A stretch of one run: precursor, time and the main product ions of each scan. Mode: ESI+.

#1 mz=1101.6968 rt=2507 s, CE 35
(665.237 100%) (1043.441 31%) (1083.539 25%) (647.307 22%) (666.376 20%)
(486.217 11%) (485.304 11%) (892.400 10%) (1084.638 10%) (607.310 9%)
(648.400 6%) (339.252 6%) (1044.489 5%) (504.303 5%) (891.401 4%)
(834.397 4%)

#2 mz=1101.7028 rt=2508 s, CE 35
(665.267 100%) (1043.399 36%) (1083.576 25%) (647.357 21%) (666.310 19%)
(892.277 15%) (485.288 15%) (486.235 11%) (1084.666 10%) (607.325 9%)
(648.376 9%) (1044.444 7%) (339.372 6%) (891.188 5%) (834.450 5%)
(391.256 4%)

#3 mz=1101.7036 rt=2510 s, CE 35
(665.251 100%) (1043.407 31%) (1083.571 25%) (647.295 22%) (666.211 21%)
(892.324 14%) (485.299 12%) (1084.584 11%) (486.264 8%) (607.253 8%)
(891.483 7%) (1044.466 6%) (834.332 5%) (648.381 4%) (745.309 4%)
(339.250 4%)

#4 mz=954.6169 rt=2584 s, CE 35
(613.384 100%) (595.427 14%) (757.248 7%) (335.320 5%)

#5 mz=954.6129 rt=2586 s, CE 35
(613.432 100%) (595.426 15%) (757.368 8%) (335.258 6%)

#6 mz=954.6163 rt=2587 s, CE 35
(613.372 100%) (595.496 15%) (757.233 7%) (335.322 5%)

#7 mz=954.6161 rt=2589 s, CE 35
(613.458 100%) (595.451 17%) (757.446 7%) (335.353 5%)

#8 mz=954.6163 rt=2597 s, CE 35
(613.406 100%) (595.406 16%) (757.246 7%) (335.323 5%)

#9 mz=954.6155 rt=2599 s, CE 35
(613.395 100%) (595.516 15%) (757.335 6%) (335.322 5%)

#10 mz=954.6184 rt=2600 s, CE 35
(613.412 100%) (595.419 15%) (335.277 5%) (757.454 4%)

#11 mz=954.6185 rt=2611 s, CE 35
(613.409 100%) (595.508 14%) (757.298 6%) (335.287 4%)

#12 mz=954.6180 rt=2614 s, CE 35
(613.419 100%) (595.553 13%) (757.503 5%) (335.283 5%)

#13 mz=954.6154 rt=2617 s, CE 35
(613.423 100%) (595.420 15%) (757.060 4%) (335.332 4%)

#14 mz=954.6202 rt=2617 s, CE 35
(613.441 100%) (595.501 15%) (757.311 6%) (335.352 5%)

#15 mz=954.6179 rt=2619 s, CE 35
(613.406 100%) (595.389 14%) (757.353 7%) (335.198 5%)

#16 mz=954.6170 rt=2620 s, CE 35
(613.421 100%) (595.423 15%) (757.354 6%) (335.345 6%)

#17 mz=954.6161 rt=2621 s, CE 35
(613.445 100%) (595.497 15%) (757.397 7%) (335.318 5%)

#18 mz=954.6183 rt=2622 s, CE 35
(613.394 100%) (595.499 15%) (757.265 8%) (335.330 5%)

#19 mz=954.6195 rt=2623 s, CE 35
(613.463 100%) (595.420 13%) (757.354 5%) (335.289 4%)

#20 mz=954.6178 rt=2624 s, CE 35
(613.426 100%) (595.413 15%) (335.283 6%) (757.448 5%)

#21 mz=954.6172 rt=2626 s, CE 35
(613.423 100%) (595.507 14%) (335.295 6%) (757.284 6%)

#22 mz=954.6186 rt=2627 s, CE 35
(613.410 100%) (595.395 14%) (757.235 5%) (335.335 5%)

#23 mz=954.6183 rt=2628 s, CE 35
(613.423 100%) (595.384 16%) (757.256 8%) (335.327 6%)

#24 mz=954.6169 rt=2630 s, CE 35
(613.450 100%) (595.418 14%) (757.294 6%) (335.368 5%)

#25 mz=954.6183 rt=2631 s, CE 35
(613.414 100%) (595.553 14%) (335.375 5%) (757.316 5%)

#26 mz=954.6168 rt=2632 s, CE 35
(613.401 100%) (595.415 14%) (757.257 6%) (335.373 4%)

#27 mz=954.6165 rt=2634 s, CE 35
(613.404 100%) (595.468 15%) (757.320 5%) (335.240 5%)

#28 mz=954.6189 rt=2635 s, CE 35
(613.404 100%) (595.427 13%) (757.319 6%) (335.253 5%)

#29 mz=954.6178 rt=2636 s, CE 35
(613.367 100%) (595.512 15%) (757.348 6%) (335.345 5%)

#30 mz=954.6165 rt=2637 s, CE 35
(613.439 100%) (595.411 13%) (757.255 6%) (335.284 4%)

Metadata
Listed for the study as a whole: Arabidopsis thaliana, blank sample
Instrument: LTQ-FT (Thermo Fisher Scientific)
Sample: genotype: wild-type; tissue: leaf; organism: Arabidopsis thaliana; ecotype: Col-0
Dataset: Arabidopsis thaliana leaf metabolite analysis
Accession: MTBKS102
